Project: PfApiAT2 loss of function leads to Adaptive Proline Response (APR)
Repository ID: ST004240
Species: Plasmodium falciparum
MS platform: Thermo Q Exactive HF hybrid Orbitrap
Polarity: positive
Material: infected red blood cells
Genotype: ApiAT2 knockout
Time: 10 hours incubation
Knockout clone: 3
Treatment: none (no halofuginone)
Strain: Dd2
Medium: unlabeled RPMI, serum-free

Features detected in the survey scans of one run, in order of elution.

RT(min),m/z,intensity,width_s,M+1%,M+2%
7.89,200.085,1.1e6,4,-,-
7.89,199.101,2.8e5,3,-,-
7.90,386.025,1.3e6,6,12,8
7.90,222.046,3.5e5,3,-,-
7.90,184.090,1.1e6,4,-,-
7.90,480.344,4.1e5,5,30,-
7.91,508.376,7.8e5,4,30,-
7.91,212.092,3.5e5,4,-,-
7.91,122.925,2.1e6,3,-,-
7.91,408.007,5.3e5,6,14,-
7.91,120.102,5.2e5,9,-,-
7.91,201.088,5.2e5,6,12,-
7.91,518.300,5.1e5,4,-,-
7.92,370.051,1.6e6,6,12,-
7.92,546.332,9.4e5,4,35,-
7.92,118.086,5.2e5,12,-,-
7.92,131.162,4.0e5,13,-,-
7.92,392.033,3.6e5,6,-,-
7.92,219.097,3.0e5,7,13,-
7.92,186.228,3.0e5,14,-,-
7.92,102.128,1.9e6,12,8,-
7.92,496.376,3.9e5,3,23,-
7.93,165.966,8.8e5,3,-,-
7.93,134.019,4.6e5,2,-,-
7.93,186.214,4.1e5,4,-,-
7.94,149.993,5.3e5,3,-,-
7.94,534.332,5.0e5,3,-,-
7.94,186.230,3.9e5,15,-,-
7.94,134.019,5.7e5,2,-,-
7.95,90.055,2.6e6,3,4,-
7.95,83.060,4.7e5,4,-,-
7.95,242.925,1.0e6,1,-,-
7.95,142.948,8.2e5,11,-,-
7.95,226.951,7.4e5,1,-,-
7.95,124.087,6.3e5,2,-,-
7.95,164.930,3.9e5,9,-,-
7.95,158.964,3.2e5,2,-,-
7.95,174.938,2.6e5,1,-,-
7.96,84.911,6.4e5,3,-,-
7.96,186.213,4.4e5,9,8,-
7.97,205.082,4.3e5,3,-,-
7.97,132.065,1.3e6,2,-,-
7.98,520.316,2.5e6,3,27,7
7.98,482.360,1.9e6,4,30,5
7.98,380.148,3.5e5,4,-,-
7.98,352.054,3.5e5,4,-,-
7.98,346.046,1.3e6,4,-,-
7.98,504.342,6.8e5,3,36,-
7.98,316.072,3.9e5,2,-,-
7.98,179.048,3.5e5,4,-,-
7.98,147.076,3.3e5,5,-,-
7.98,504.285,3.2e5,4,24,-
7.98,276.119,2.7e5,3,-,-
7.99,330.072,2.2e6,4,11,8
7.99,284.331,1.5e6,35,-,-
7.99,90.977,6.1e5,12,-,-
7.99,591.071,5.8e5,2,20,38
7.99,195.080,4.9e5,3,-,-
7.99,368.028,4.0e5,3,-,-
7.99,466.329,3.5e5,4,24,-
7.99,90.091,1.7e6,4,4,-
7.99,327.129,7.5e5,3,15,-
7.99,233.035,2.7e5,2,-,-
8.00,575.097,1.0e6,2,19,27
8.00,214.081,3.6e5,6,-,-
8.00,559.123,1.0e6,2,18,13
8.00,378.132,4.3e5,4,-,-
8.00,475.203,3.0e5,4,-,-
8.01,367.030,4.1e5,2,-,-
8.01,555.112,2.6e5,2,-,-
8.01,130.086,1.5e6,1,-,-
8.01,302.114,5.3e5,7,-,-
8.02,537.142,2.6e6,3,20,16
8.02,374.155,1.6e6,4,17,-
8.02,553.116,7.1e5,3,-,-
8.02,161.092,5.4e5,3,-,-
8.02,323.009,4.6e5,3,-,-
8.02,300.150,4.3e5,1,-,-
8.02,543.150,3.9e5,4,-,-
8.02,797.221,3.5e5,2,-,-
8.02,777.236,3.5e5,5,-,-
8.02,546.189,6.9e5,3,22,-
8.02,86.060,4.2e5,3,-,-
8.02,214.079,3.8e5,48,-,-
8.02,636.334,3.7e5,3,-,-
8.03,776.241,3.9e5,5,-,-
8.03,351.056,4.4e5,5,-,-
8.03,217.089,3.7e5,8,-,-
8.03,81.919,3.0e5,3,-,-
8.04,99.091,5.2e5,3,-,-
8.04,370.163,1.7e6,3,-,-
8.04,612.253,8.1e5,3,28,-
8.04,281.055,5.1e5,6,-,-
8.04,285.065,2.7e5,5,-,-
8.05,415.185,4.7e5,2,-,-
8.05,152.036,4.2e5,3,-,-
8.05,586.168,4.2e5,5,-,-
8.05,414.234,2.7e5,4,-,-
8.05,775.239,1.2e6,5,-,-
8.05,263.092,8.9e5,4,-,-
8.05,239.529,5.5e5,5,-,-
8.06,715.302,1.3e6,3,34,-
8.06,99.091,7.2e5,2,-,-
8.06,81.919,6.0e5,2,-,-
8.06,131.118,5.0e5,5,-,-
8.06,119.300,2.9e5,3,-,-
8.06,177.087,1.5e6,4,-,-
8.06,238.687,5.5e5,5,-,-
8.06,207.097,3.6e5,4,-,-
8.06,349.074,2.8e5,2,-,-
8.06,371.158,1.1e6,3,-,-
8.06,264.087,3.9e5,6,-,-
8.06,312.195,3.4e5,4,-,-
8.07,116.034,6.0e5,3,-,-
8.07,468.344,3.7e5,5,-,-
8.07,759.265,1.7e6,5,31,23
8.07,76.039,1.3e6,4,-,-
8.07,242.113,4.2e5,4,-,-
8.08,284.163,1.4e6,8,22,-
8.08,483.211,9.0e5,2,-,-
8.09,469.196,1.3e6,3,19,-
8.10,134.117,1.2e6,3,-,-
8.10,87.055,1.0e6,5,-,-
8.10,106.086,8.0e5,3,-,-
8.10,797.220,5.3e5,3,-,-
8.10,781.248,4.8e5,4,-,-
8.10,272.160,3.3e5,2,-,-
8.10,343.160,5.9e5,4,-,-
8.10,559.123,1.2e6,2,15,-
8.10,543.150,1.1e6,2,26,-
8.11,155.042,1.9e6,4,-,-
8.11,575.097,5.8e5,2,-,-
8.11,177.024,9.2e5,3,-,-
8.11,192.998,5.8e5,3,-,-
8.11,434.130,4.8e5,2,-,-
8.11,232.129,4.0e5,3,-,-
8.12,190.024,1.6e6,2,10,-
8.12,171.016,8.4e5,3,-,-
8.12,122.925,6.0e5,2,-,-
8.12,242.925,5.8e5,1,-,-
8.12,226.951,5.8e5,2,-,-
8.12,90.977,4.6e5,6,-,-
8.12,351.056,3.5e5,3,-,-
8.12,205.998,3.3e5,2,-,-
8.12,208.972,3.0e5,2,-,-
8.12,186.229,2.6e5,3,-,-
8.12,152.068,2.2e6,2,8,-
8.12,70.065,4.2e5,1,-,-
8.13,168.042,5.0e5,2,-,-
8.13,275.061,1.0e6,3,12,-
8.13,356.363,4.7e5,4,-,-
8.13,233.101,3.4e5,3,-,-
8.14,291.035,6.1e5,4,-,-
8.14,186.213,3.5e5,2,-,-
8.14,269.053,1.1e6,3,13,9
8.14,232.154,9.8e5,4,16,-
8.15,302.134,1.6e6,3,14,-
8.15,246.144,4.6e5,3,-,-
8.15,268.126,4.2e5,3,-,-
8.15,186.230,3.1e5,4,-,-
8.15,232.094,2.9e5,3,-,-
8.15,324.116,2.9e5,3,-,-
8.15,199.069,2.6e5,3,-,-
8.15,284.100,5.9e5,3,-,-
8.16,483.211,7.2e5,2,-,-
8.16,305.050,7.2e5,5,-,-
8.16,252.095,5.3e5,4,-,-
8.16,297.155,2.7e5,3,-,-
8.17,284.072,6.6e5,3,10,-
8.17,285.066,4.3e5,3,-,-
8.17,123.081,3.6e5,15,-,-
8.17,186.213,3.4e5,9,-,-
8.17,335.111,3.4e5,3,-,-
8.17,268.069,1.5e6,4,-,-
8.17,84.044,1.4e6,4,-,-
8.17,289.076,1.1e6,5,12,-
8.17,101.071,8.1e5,4,-,-
8.17,230.113,7.4e5,3,-,-
8.17,168.005,2.7e5,5,-,-
8.18,152.031,1.8e6,5,-,-
8.18,316.149,1.4e6,3,-,-
8.18,246.110,5.5e5,3,-,-
8.18,214.098,3.2e5,12,-,-
8.18,200.128,5.0e5,3,-,-
8.18,151.047,2.1e6,5,-,-
8.18,148.073,2.9e5,4,-,-
8.19,167.021,7.6e5,5,-,-
8.19,116.074,8.8e5,1,-,-
8.19,227.063,6.4e5,5,-,-
8.19,146.165,4.7e5,5,-,-
8.19,186.230,3.3e5,4,-,-
8.20,187.071,5.0e5,4,-,-
8.20,354.168,4.1e5,8,-,-
8.21,205.082,2.5e6,5,12,-
8.21,191.040,2.5e6,7,6,-
8.21,207.014,1.2e6,6,8,-
8.21,71.068,1.2e6,2,-,-
8.21,222.988,6.3e5,4,-,-
8.21,249.045,3.1e5,2,-,-
8.22,127.050,3.5e5,6,-,-
8.22,134.045,1.2e6,18,-,-
8.22,214.100,3.4e5,14,-,-
8.22,88.039,4.2e5,17,-,-
8.23,328.085,5.2e5,4,-,-
8.24,258.011,3.4e5,3,-,-
8.24,571.169,3.9e5,3,-,-
8.24,365.066,3.7e5,4,-,-
8.25,313.053,1.2e6,3,18,-
8.25,450.098,4.8e5,2,-,-
8.25,275.097,3.9e5,3,-,-
8.25,71.062,3.1e5,2,-,-
8.25,279.993,3.0e5,4,-,-
8.25,249.108,2.1e6,4,13,-
8.25,434.124,1.9e6,3,20,-
8.25,154.026,1.5e6,4,-,-
8.25,142.948,9.9e5,5,-,-
8.25,271.089,5.6e5,5,-,-
8.25,412.142,5.4e5,3,-,-
8.25,158.922,3.1e5,5,-,-
8.25,583.124,2.8e5,3,-,-
8.25,180.904,2.7e5,8,-,-
8.25,293.071,2.7e5,3,-,-
8.26,191.982,8.0e5,4,-,-
8.26,236.071,4.1e5,6,-,-
8.26,332.075,3.8e5,5,-,-
8.26,164.930,3.3e5,7,-,-
8.26,420.114,3.0e5,3,-,-
8.26,312.191,2.8e5,3,-,-
8.26,381.040,2.7e5,3,-,-
8.26,465.130,2.7e5,3,-,-
8.26,241.095,5.8e5,3,-,-
8.26,227.102,2.7e5,3,-,-
8.26,163.071,3.7e5,4,-,-
8.27,104.107,1.8e6,1,-,-
8.27,225.121,5.7e5,3,-,-
8.27,194.154,3.3e5,5,-,-
8.28,368.116,6.9e5,3,19,-
8.28,385.128,1.0e6,4,19,-
8.28,125.986,3.5e5,2,-,-
8.28,354.095,3.0e5,2,-,-
8.28,505.161,2.6e5,4,-,-
8.29,285.334,3.3e5,6,-,-
8.29,231.071,2.1e6,5,11,-
8.30,214.081,3.3e5,6,-,-
8.32,225.063,2.4e6,3,10,7
8.32,186.112,1.8e6,4,-,-
8.32,189.112,8.9e5,3,13,-
8.32,165.113,6.3e5,7,-,-
8.32,125.084,5.2e5,6,-,-
8.32,647.235,4.2e5,2,30,-
8.32,143.959,3.8e5,4,-,-
8.32,455.127,7.0e5,3,25,-
8.32,263.019,2.9e5,4,-,-
8.33,439.153,1.2e6,3,19,-
8.33,188.105,1.1e6,3,-,-
8.33,234.108,4.8e5,4,-,-
8.33,186.215,3.9e5,4,-,-
8.33,417.171,5.2e5,3,21,-
8.33,123.081,5.1e5,4,-,-
8.33,141.958,3.0e5,3,-,-
8.33,158.154,2.9e5,9,-,-
8.34,186.230,3.9e5,7,-,-
8.34,214.100,3.4e5,3,-,-
8.34,471.101,3.4e5,2,-,-
8.34,118.065,9.9e5,39,-,-
8.35,306.129,4.5e5,5,-,-
8.35,118.123,4.1e5,5,-,-
8.35,83.060,3.4e5,2,-,-
8.35,125.090,2.6e6,7,-,-
8.35,206.140,1.8e6,7,-,-
8.35,268.051,1.3e6,2,13,12
8.35,230.095,1.0e6,3,-,-
8.35,146.165,5.9e5,6,-,-
8.35,249.166,5.9e5,7,-,-
8.35,143.959,3.7e5,2,-,-
8.35,252.077,3.3e5,3,-,-
8.35,214.079,3.7e5,12,-,-
8.36,186.228,3.9e5,6,-,-
8.36,393.306,3.1e5,2,-,-
8.37,203.220,3.2e5,8,-,-
8.37,137.071,2.6e5,4,-,-
8.37,83.060,4.6e5,2,-,-
8.38,190.107,9.5e5,3,-,-
8.38,186.213,4.3e5,12,-,-
8.39,248.123,4.6e5,3,-,-
8.39,293.206,3.3e5,4,-,-
8.40,70.065,5.8e5,5,-,-
8.42,207.206,1.1e6,3,-,-
8.43,324.058,2.9e5,5,-,-
8.43,176.040,2.6e5,4,-,-
8.43,423.316,5.6e5,2,-,-
8.43,324.116,2.9e5,5,-,-
8.44,329.181,7.3e5,3,-,-
8.44,239.100,2.6e5,3,-,-
8.44,216.095,3.3e5,5,-,-
8.45,102.092,3.4e5,7,-,-
8.46,133.074,1.0e6,3,-,-
8.46,263.146,9.3e5,2,-,-
8.46,285.128,9.0e5,3,-,-
8.46,218.121,6.4e5,4,-,-
8.46,152.022,5.9e5,5,-,-
8.46,172.030,5.1e5,3,-,-
8.46,100.112,2.9e5,2,-,-
8.46,343.197,2.2e6,3,-,-
8.46,136.048,1.8e6,4,-,-
8.46,90.055,9.1e5,4,-,-
8.46,318.165,6.6e5,4,-,-
8.46,216.096,2.6e5,3,-,-
8.47,102.128,1.5e6,14,-,-
8.47,114.066,3.2e5,4,-,-
8.47,414.234,2.9e5,3,-,-
8.47,171.036,2.7e5,4,-,-
8.48,344.200,3.8e5,4,-,-
8.48,70.065,5.7e5,2,-,-
8.50,117.074,2.9e5,3,-,-
8.50,253.121,1.8e6,3,8,-
8.50,144.982,1.7e6,5,-,-
8.50,291.077,7.2e5,3,-,-
8.50,146.980,6.8e5,23,-,-
8.50,70.065,6.2e5,4,-,-
8.50,186.213,5.6e5,3,-,-
8.50,275.103,4.3e5,3,-,-
8.50,192.069,4.2e5,5,-,-
8.50,176.103,4.0e5,3,-,-
8.50,235.030,3.2e5,5,-,-
8.50,159.076,3.0e5,4,-,-
8.51,123.081,7.1e5,16,-,-
8.51,156.029,5.6e5,5,-,-
8.51,88.039,2.7e5,8,-,-
8.52,170.092,5.0e5,5,12,-
8.53,144.982,1.2e6,2,-,-
8.53,173.056,1.1e6,5,-,-
8.53,213.048,9.1e5,6,-,-
8.54,105.110,1.5e6,3,-,-
8.55,186.213,5.1e5,4,-,-
8.55,198.053,2.3e6,4,7,6
8.55,182.079,9.0e5,4,8,-
8.55,187.219,2.8e5,6,-,-
8.56,219.145,1.4e6,4,8,-
8.57,216.063,6.4e5,4,-,-
8.58,102.128,1.6e6,2,-,-
8.59,146.165,1.2e6,24,-,-
8.59,70.065,3.9e5,1,-,-
8.59,163.133,1.9e6,108,-,-
8.59,102.128,1.7e6,1,-,-
8.59,203.102,1.1e6,4,12,-
8.59,167.013,3.0e5,11,-,-
8.61,186.213,4.6e5,6,-,-
8.61,270.069,3.4e5,5,-,-
8.61,173.092,2.4e6,4,-,-
8.61,248.087,1.4e6,6,10,-
8.61,70.065,3.0e5,2,-,-
8.61,104.071,2.9e5,10,-,-
8.62,143.959,8.5e5,11,-,-
8.62,186.981,6.1e5,15,-,-
8.62,163.123,3.3e5,4,-,-
8.62,140.996,5.5e5,13,-,-
8.64,128.019,1.0e6,1,-,-
8.64,124.087,2.3e6,1,-,-
8.64,110.009,8.2e5,1,-,-
8.64,145.954,3.6e5,15,-,-
8.64,102.128,1.8e6,4,-,-
8.64,143.959,8.6e5,5,-,-
8.64,123.081,7.3e5,15,-,-
8.64,255.100,6.3e5,5,-,-
8.64,139.988,5.8e5,14,7,36
8.64,70.065,3.1e5,2,-,-
8.65,184.985,1.6e6,15,8,-
8.65,118.086,1.3e6,10,-,-
8.65,226.012,3.1e5,10,-,-
8.65,75.100,7.6e5,2,-,-
8.66,186.214,4.7e5,8,-,-
8.66,187.219,2.7e5,10,-,-
8.66,359.155,5.0e5,4,16,-
8.66,161.969,4.7e5,16,-,-
8.66,276.155,3.6e5,3,-,-
8.67,102.128,1.7e6,3,-,-
8.67,140.961,3.7e5,30,-,-
8.67,82.537,3.6e5,1,-,-
8.69,124.087,2.2e6,2,-,-
8.69,440.138,2.8e5,6,-,-
8.70,112.006,1.8e6,2,-,-
8.70,111.010,1.5e6,2,-,-
8.71,200.973,2.8e5,5,-,-
8.71,72.081,2.6e5,2,-,-
8.72,146.030,1.7e6,6,14,-
8.72,268.960,9.3e5,6,-,-
8.72,223.989,8.9e5,5,23,26
8.72,179.990,5.9e5,7,-,-
8.72,291.976,4.6e5,5,-,-
8.72,170.046,3.7e5,6,-,-
8.72,95.044,2.8e5,5,-,-
8.72,83.536,2.7e5,4,-,-
8.72,91.542,2.7e5,4,-,-
8.72,286.958,3.5e5,3,-,-
8.72,270.957,2.6e5,5,-,-
8.73,111.010,2.3e6,5,6,4
8.73,82.537,1.8e6,3,-,-
8.73,82.014,1.3e6,6,-,-
8.73,123.041,5.9e5,6,14,17
